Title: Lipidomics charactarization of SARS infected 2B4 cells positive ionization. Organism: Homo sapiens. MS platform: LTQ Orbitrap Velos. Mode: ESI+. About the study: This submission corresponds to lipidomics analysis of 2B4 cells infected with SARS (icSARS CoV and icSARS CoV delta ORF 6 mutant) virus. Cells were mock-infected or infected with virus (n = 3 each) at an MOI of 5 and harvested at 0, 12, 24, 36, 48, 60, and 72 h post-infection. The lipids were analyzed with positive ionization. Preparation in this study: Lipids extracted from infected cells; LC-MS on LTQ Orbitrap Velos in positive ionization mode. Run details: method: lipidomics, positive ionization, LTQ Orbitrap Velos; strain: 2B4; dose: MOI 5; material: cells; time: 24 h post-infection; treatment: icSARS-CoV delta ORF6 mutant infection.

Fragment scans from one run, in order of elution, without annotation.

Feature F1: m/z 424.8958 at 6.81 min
158.8867/100
311.1247/5
330.8952/6
364.9532/11
379.2447/6
381.2590/4
383.0724/5
383.9435/14
389.1655/5
395.1895/7
397.1420/5
406.1772/48
407.1626/73
408.0497/10

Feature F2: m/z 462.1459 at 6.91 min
348.0529/6
368.0479/5
402.0687/6
416.1417/5
421.0079/7
425.7105/5
427.1524/21
432.3645/5
444.1735/66
445.1097/100
452.7755/6

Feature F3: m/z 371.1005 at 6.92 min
91.0575/15
133.0850/9
151.0725/8
163.0727/10
165.0881/79
166.0809/6
166.0926/35
195.0988/26
196.1030/13
209.1137/10
210.1177/8
221.1506/10
231.1348/8
233.1505/27
248.1700/6
255.1564/18
256.1595/22
268.2629/7
268.9780/8
285.0092/100
300.1862/8
301.1171/46
310.3082/7
325.3307/11
353.1400/5
353.1756/9
355.0694/42
371.1056/15

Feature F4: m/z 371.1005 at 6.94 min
259.1472/12
353.1296/16
354.2170/6
355.0906/100

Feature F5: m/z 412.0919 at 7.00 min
297.9710/11
311.1787/7
318.0622/6
323.3214/17
330.0128/15
342.1502/6
348.1755/4
351.4329/4
352.1443/6
366.2354/8
367.2735/5
371.0759/6
376.2483/6
382.3368/5
393.3210/13
394.2261/63
395.1182/100
396.1424/9
402.9004/6

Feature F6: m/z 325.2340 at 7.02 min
165.0305/6
209.0366/9
211.1061/35
255.1008/100
279.2118/6
290.1919/6
307.1290/18
308.1478/6

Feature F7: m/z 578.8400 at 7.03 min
158.9638/100

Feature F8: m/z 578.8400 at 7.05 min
158.9608/55
267.2794/8
281.1403/9
297.1378/6
442.8579/15
464.0597/9
464.9491/17
485.1849/9
507.3766/6
519.1606/8
521.3093/9
525.4971/7
533.3669/8
534.3351/8
535.2051/11
536.7872/7
537.9365/7
542.3796/11
543.2437/18
544.4192/6
546.4861/6
549.3092/10
560.2083/41
561.2752/100
562.2484/27
563.2311/10
566.9855/6
569.7055/21

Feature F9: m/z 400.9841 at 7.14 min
213.1622/9
227.0942/11
233.1660/5
281.2518/6
283.2641/35
284.2975/12
287.1702/10
299.1715/13
300.1187/16
301.1980/6
306.8989/6
311.3393/38
312.3293/11
327.1368/8
341.2361/10
342.2327/5
345.1281/8
354.2758/10
355.1788/14
357.2560/6
359.9594/14
365.2134/16
371.2525/30
382.3685/41
383.1856/100
384.1049/20
385.9106/41
391.8047/8

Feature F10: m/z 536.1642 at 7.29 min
149.0447/41
167.0553/14
221.0840/10
223.0633/9
239.0946/6
281.0508/59
299.0613/100
324.8869/9
341.0168/7
344.9761/25
359.0278/15
395.8571/16
415.0359/35
418.8733/6
489.8434/5
520.9158/6

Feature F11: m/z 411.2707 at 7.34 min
255.0221/6
261.1953/7
265.1984/9
297.0772/11
317.0872/5
321.2559/5
329.1471/6
349.1548/4
350.4082/4
351.2556/5
355.2201/4
365.2283/39
367.3654/7
369.1250/10
370.0627/12
371.0088/7
375.2019/15
381.2615/5
383.2361/6
393.1818/100
394.2620/21
395.0118/6
402.4848/15
405.4999/4

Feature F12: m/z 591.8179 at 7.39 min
311.2134/5
477.2028/10
492.3967/4
531.2374/7
548.2333/4
549.3379/4
555.3157/7
556.2996/5
557.3143/12
561.5550/5
569.3740/5
573.3271/40
574.5853/100
575.4399/28
580.4529/17

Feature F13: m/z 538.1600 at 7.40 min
149.0446/60
151.0412/16
167.0552/18
221.0840/12
223.0638/11
281.0503/46
282.0509/25
283.0479/44
299.0611/76
300.0616/42
301.0585/92
326.8864/12
343.0134/8
344.9757/14
346.9737/22
359.0267/8
361.0240/16
378.8873/12
397.8549/20
417.0334/50
420.8725/10
460.9502/100
462.9284/13
478.9611/29
520.0238/48
520.9173/10
521.9177/79
522.9152/31

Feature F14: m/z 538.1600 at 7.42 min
281.0267/9
282.0544/6
283.0467/12
477.9095/7
496.8575/25
497.8542/7
505.1345/37
514.8558/6
519.1931/10
520.1382/40
521.1291/100
521.7691/10

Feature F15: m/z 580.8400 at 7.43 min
158.9638/100
197.0600/6
411.1058/6
520.9136/4
521.9193/4

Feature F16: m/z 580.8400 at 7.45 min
158.9337/21
265.2532/8
267.3130/21
297.0723/6
312.3596/7
314.3420/8
447.2734/6
466.1835/13
467.1303/19
486.2346/10
499.6049/8
502.2848/6
521.1751/7
525.2206/12
536.1624/7
537.2051/11
539.7766/7
544.7269/9
545.4316/15
546.3073/12
550.4410/15
551.2230/8
558.0052/6
562.3533/66
563.2252/100
564.2971/16
565.3057/6
571.8976/13

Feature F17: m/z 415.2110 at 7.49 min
119.0347/100
126.9657/8
133.0594/5
227.0747/7
277.1656/8
279.0882/5
295.0688/26
396.4892/13
397.2084/30
398.0119/7
406.3314/6

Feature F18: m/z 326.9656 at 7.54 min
133.0339/8
174.9707/7
233.1668/5
251.0230/79
253.1057/9
255.1940/8
256.1125/14
267.2533/9
269.1711/14
271.2098/5
281.1570/27
283.2393/4
291.2158/6
297.0515/5
308.2346/19
309.1592/100
310.1034/10

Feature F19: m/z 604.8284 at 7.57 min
265.2612/4
267.3307/4
469.1602/7
490.1539/4
491.1676/5
569.3744/9
586.2979/17
587.6224/100
588.4882/7

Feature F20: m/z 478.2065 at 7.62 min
292.9412/8
343.2285/4
344.0363/5
364.0862/8
369.0369/4
418.1681/4
432.3478/5
434.2350/8
436.8266/48
437.9285/6
442.3560/6
443.2464/21
447.2561/11
448.2539/12
454.8742/17
459.4574/6
460.1169/95
461.1172/100
461.9850/22
468.9131/14

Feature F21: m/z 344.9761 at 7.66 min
241.1066/5
299.1019/6
309.2646/5
326.0874/22
327.1283/100
328.1411/11
328.9922/9

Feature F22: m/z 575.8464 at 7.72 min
158.9787/61
309.8062/5
411.2418/5
435.5024/5
441.2817/6
443.2599/6
460.3157/8
461.2517/7
481.2276/5
503.3755/6
514.5055/7
515.2805/5
519.8971/6
531.2684/10
532.3838/8
534.3671/7
539.2804/8
540.3008/11
541.2921/31
545.4250/19
552.2072/7
553.2014/5
554.1673/5
557.3804/49
558.3862/100
559.3262/39
566.7888/18
567.6876/7

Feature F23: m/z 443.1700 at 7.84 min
119.0296/67
133.0074/13
146.9888/5
148.9847/4
158.9030/41
279.0901/19
281.1103/5
291.1690/4
293.0815/28
297.1332/4
309.0771/24
323.0881/4
383.1497/21
397.0973/7
401.8302/17
407.0922/6
413.2042/49
415.1590/4
424.4074/10
425.1937/100
426.2473/16
434.8665/5

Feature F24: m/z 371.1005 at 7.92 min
128.9812/4
259.1431/13
353.1914/22
354.2847/5
355.0512/100

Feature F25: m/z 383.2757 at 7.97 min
165.0338/28
209.0485/24
247.1201/11
269.1297/100
313.1336/47
337.2162/5
365.1773/4

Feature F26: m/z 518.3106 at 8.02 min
377.3308/7
404.2028/8
424.2522/9
431.2165/21
442.2047/77
445.2967/7
455.1756/20
458.2969/11
459.3189/9
461.3372/7
465.3185/7
472.3813/20
474.2575/7
476.9729/16
477.9594/20
483.2360/38
487.4897/7
488.4341/31
491.2695/8
494.9738/7
496.0314/11
499.3594/10
500.3141/100
501.2587/78
502.0870/9
507.2142/23
509.0665/15
509.8149/12

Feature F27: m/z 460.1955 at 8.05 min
378.0117/29
380.0252/8
418.2464/6
418.9934/9
442.1171/17
443.1558/100

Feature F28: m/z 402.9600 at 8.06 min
283.2629/40
284.2662/4
287.1197/3
289.1360/3
315.1326/5
332.1664/2
333.1613/5
344.9760/10
345.9767/5
384.0595/4
385.0595/3
385.2131/2
386.9308/9
402.9570/100

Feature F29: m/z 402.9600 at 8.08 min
238.9556/5
283.2304/86
284.2826/18
287.1138/4
289.1826/9
315.1624/10
320.0427/6
320.9883/56
325.1218/10
326.1243/4
329.1039/4
332.2279/6
333.1897/15
343.2105/5
347.1942/6
357.2552/15
359.2126/12
362.0471/4
366.3987/9
367.2694/16
371.2251/5
373.2162/6
384.1991/25
385.1534/100
386.1211/23
387.0401/9
387.9576/20
393.7195/7

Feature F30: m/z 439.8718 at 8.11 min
133.0646/9
158.9639/100
198.1483/6
299.8751/6
322.8902/7
356.9807/18
393.8613/8
412.0920/21

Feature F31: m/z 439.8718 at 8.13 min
158.9034/51
225.1990/6
243.1892/7
279.1500/7
307.1251/6
325.0488/10
345.0070/9
356.0204/9
357.0093/14
358.0038/30
367.2078/6
377.3018/7
379.2316/8
383.1678/8
393.3093/11
394.2788/6
395.3163/11
396.1786/6
398.9554/19
403.1111/8
404.1432/12
405.1086/10
411.3416/8
412.2568/13
421.2056/69
422.2273/100
423.2178/40
430.8145/12

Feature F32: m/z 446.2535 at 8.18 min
119.0482/6
174.8784/10
335.1124/27
342.0513/7
405.0923/5
411.3160/9
428.1588/39
429.1609/44
430.0894/100
437.0856/6

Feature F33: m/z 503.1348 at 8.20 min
221.1429/1
281.0952/3
361.3524/1
362.2644/1
377.2610/1
389.1404/2
395.0984/2
411.0401/2
415.2013/3
426.3210/2
427.2395/1
441.2893/1
443.1921/4
447.2335/3
455.2612/1
457.1016/3
459.3003/1
461.7461/2
467.2802/1
471.2658/3
472.3246/2
473.3466/5
484.3026/6
485.2626/23
486.1428/26
493.3481/1
503.1420/100

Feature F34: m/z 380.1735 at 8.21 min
155.8726/22
180.9797/37
198.9897/29
233.1511/51
235.1641/23
240.1176/19
265.1774/39
279.1919/88
299.0164/100
309.2017/52
315.6584/20

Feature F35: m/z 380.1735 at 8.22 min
280.9100/11
309.1962/5
362.3097/18
363.1010/100

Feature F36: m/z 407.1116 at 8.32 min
198.9645/57
242.9542/100
281.0427/8
325.0323/83
407.1109/23

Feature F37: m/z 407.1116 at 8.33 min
242.8495/5
324.9688/100
351.0946/6
361.2019/6
371.1934/5
377.2939/4
389.1369/49
390.1305/9
398.1324/14

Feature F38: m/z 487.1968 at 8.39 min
119.0188/100
233.0080/4
251.1467/8
279.2296/7
303.2626/8
351.1315/5
371.1995/9
381.2655/12
415.1918/4
426.9812/6
441.3305/11
443.3127/7
451.2553/6
455.2109/5
457.1699/6
469.2540/73
470.1800/26
478.0912/9
478.9551/6

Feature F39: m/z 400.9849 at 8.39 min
119.0492/3
119.0855/17
120.0888/11
121.0923/1
195.1382/1
227.0588/1
233.1508/3
245.0112/1
254.9482/2
281.1750/1
283.2629/2
285.1226/2
287.1385/2
311.2945/3
331.1646/3
344.9770/2
365.2650/1
369.0534/14
382.4044/1
387.0642/16
400.9843/100

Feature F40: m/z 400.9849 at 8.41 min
119.0299/28
120.0525/20
236.9380/11
265.0841/19
283.2227/5
301.0443/5
311.3347/7
319.0164/100
321.0677/5
331.1682/6
345.0890/22
365.2690/5
369.0672/34
371.1924/6
382.3971/13
383.1966/39
384.2243/5
385.9958/15

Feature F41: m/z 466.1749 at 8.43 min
99.9943/6
146.8502/6
148.1728/5
194.8093/5
215.1647/6
259.2490/6
337.0228/17
360.0088/5
386.8853/6
393.0850/100
448.1178/11

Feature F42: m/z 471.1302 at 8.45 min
119.0499/10
220.9966/8
251.0739/4
356.3471/6
357.2125/7
371.2473/12
377.0422/4
381.3184/15
395.1050/5
400.2263/5
401.2794/20
411.2045/11
415.2278/6
424.2056/4
425.2324/9
427.2298/6
429.2191/5
435.2922/8
436.2836/4
439.2068/7
441.2542/38
452.2859/15
453.2307/100
454.1852/23
461.5511/5
462.3979/8

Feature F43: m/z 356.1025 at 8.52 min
108.0932/5
255.2153/5
267.2804/22
268.0734/17
273.9725/5
285.1010/20
286.1834/11
293.1547/4
297.2248/6
299.1449/5
310.2145/14
311.1906/4
312.1192/5
315.0032/7
320.1959/10
321.1173/13
324.2755/6
326.0769/18
328.2256/7
337.2933/14
338.1783/100
339.1764/43
347.0439/7

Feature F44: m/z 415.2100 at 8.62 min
119.0310/100
127.0096/6
133.0114/5
277.0632/9
279.1364/5
295.1101/26
396.4693/9
397.2235/28
398.1075/5

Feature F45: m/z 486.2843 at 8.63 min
106.0189/10
119.0854/92
127.1159/9
133.0646/14
135.0811/15
164.9635/8
207.1013/21
212.1754/9
238.0494/16
243.9923/9
245.0792/15
261.1287/15
263.0458/36
298.8914/40
372.2314/18
392.8782/42
393.8607/48
416.1456/30
439.1473/12
440.1573/16
461.8503/11
462.9313/13
468.1499/32
468.2384/26
469.1567/100

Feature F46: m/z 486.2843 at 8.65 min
207.1905/6
263.1078/6
318.1801/7
336.0820/10
352.1753/15
372.2129/8
399.2117/11
413.1912/5
423.2314/5
426.2133/5
430.0919/8
440.2777/6
442.2595/10
450.2052/10
451.1897/10
456.3773/8
458.2806/5
468.3536/100
469.2408/98
470.3119/7
474.8721/8
477.1206/11
477.7903/11

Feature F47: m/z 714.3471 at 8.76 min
563.2459/14
679.3729/8
696.4053/11
697.3345/100

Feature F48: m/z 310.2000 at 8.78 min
208.1176/4
221.1345/5
254.1585/6
275.2060/13
292.1387/100
293.1687/36

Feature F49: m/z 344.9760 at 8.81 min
281.1252/5
285.2047/5
289.1459/5
299.1925/8
309.1873/7
313.2466/5
314.9036/6
326.1833/15
327.1629/100
328.1708/14
328.9833/10

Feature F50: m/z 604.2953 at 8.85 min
467.2413/8
469.2362/10
485.2502/12
487.3033/5
513.1948/57
525.3629/6
531.2372/13
543.2741/8
569.2623/100
586.3629/22
587.3483/66

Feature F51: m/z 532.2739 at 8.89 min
303.1928/6
391.3224/4
397.2103/4
411.1258/16
412.1094/5
413.2093/7
418.0874/4
439.2304/4
441.1538/16
453.2978/8
459.3628/9
471.2833/5
472.2737/8
479.2217/5
486.3666/15
489.4285/4
490.8051/19
491.8456/8
497.2813/73
501.1189/6
502.2936/12
504.1249/13
513.3030/14
514.3087/60
515.2410/100
515.9948/8
522.6671/7
523.6635/8
